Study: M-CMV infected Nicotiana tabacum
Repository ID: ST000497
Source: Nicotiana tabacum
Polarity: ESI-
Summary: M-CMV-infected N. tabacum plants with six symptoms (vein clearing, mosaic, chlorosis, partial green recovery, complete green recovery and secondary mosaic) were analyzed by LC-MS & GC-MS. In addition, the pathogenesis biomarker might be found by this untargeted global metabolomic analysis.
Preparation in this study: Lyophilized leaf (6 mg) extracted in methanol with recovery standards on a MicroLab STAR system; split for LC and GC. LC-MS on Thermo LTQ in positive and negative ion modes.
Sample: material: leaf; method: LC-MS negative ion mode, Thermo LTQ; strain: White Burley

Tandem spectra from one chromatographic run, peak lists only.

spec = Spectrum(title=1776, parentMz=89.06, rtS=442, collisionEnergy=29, mz_array=[70.92, 88.74], intensity_array=[22, 10000])

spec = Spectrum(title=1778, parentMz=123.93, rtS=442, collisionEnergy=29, mz_array=[59.89, 61.57, 79.62, 103.89, 104.88, 123.93], intensity_array=[298, 10000, 6475, 246, 887, 3394])

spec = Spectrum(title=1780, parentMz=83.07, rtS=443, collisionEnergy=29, mz_array=[82.69], intensity_array=[10000])

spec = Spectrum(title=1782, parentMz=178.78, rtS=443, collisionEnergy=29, mz_array=[88.78, 118.84, 134.74, 142.92, 149.46, 151.18, 160.98, 179.02], intensity_array=[394, 285, 10000, 482, 255, 223, 1155, 348])

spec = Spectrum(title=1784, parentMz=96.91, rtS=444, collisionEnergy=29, mz_array=[52.72, 96.71], intensity_array=[348, 10000])

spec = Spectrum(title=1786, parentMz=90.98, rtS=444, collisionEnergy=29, mz_array=[62.91, 90.69], intensity_array=[3, 10000])

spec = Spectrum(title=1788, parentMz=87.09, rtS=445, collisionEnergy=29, mz_array=[85.91, 86.76], intensity_array=[1165, 10000])

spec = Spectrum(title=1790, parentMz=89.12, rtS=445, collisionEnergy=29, mz_array=[87.95, 88.65], intensity_array=[654, 10000])

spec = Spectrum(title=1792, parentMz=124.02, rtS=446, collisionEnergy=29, mz_array=[59.70, 61.71, 79.21, 79.88, 91.79, 93.00, 103.96, 104.72, 120.76, 123.85], intensity_array=[284, 10000, 3281, 4939, 472, 313, 309, 307, 235, 5952])

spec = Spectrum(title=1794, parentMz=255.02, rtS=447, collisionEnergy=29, mz_array=[158.87, 181.19, 182.98, 191.62, 209.95, 211.07, 215.90, 226.05, 227.38, 232.35, 233.23, 235.01, 235.73, 236.56, 237.22, 238.26, 241.68, 243.04, 244.96, 246.67, 255.25], intensity_array=[112, 87, 139, 249, 236, 757, 164, 114, 163, 591, 151, 530, 449, 1318, 3044, 787, 457, 467, 378, 1248, 10000])

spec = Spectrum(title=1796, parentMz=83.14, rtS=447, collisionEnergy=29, mz_array=[81.88, 82.71], intensity_array=[171, 10000])

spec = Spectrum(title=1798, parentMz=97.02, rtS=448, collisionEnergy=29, mz_array=[52.68, 96.80], intensity_array=[293, 10000])

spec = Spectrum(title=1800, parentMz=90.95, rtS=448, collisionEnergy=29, mz_array=[71.92, 88.98, 90.65], intensity_array=[14, 39, 10000])

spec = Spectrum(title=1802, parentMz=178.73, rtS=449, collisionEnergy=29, mz_array=[134.60, 148.97, 149.83, 161.00, 179.09], intensity_array=[10000, 220, 312, 1149, 370])

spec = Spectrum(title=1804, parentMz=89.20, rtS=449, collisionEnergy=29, mz_array=[58.98], intensity_array=[10000])

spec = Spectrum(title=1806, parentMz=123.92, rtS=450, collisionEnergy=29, mz_array=[59.68, 61.66, 79.63, 90.78, 92.60, 96.74, 103.76, 104.82, 105.74, 123.85], intensity_array=[231, 10000, 7466, 311, 470, 392, 461, 247, 216, 5981])
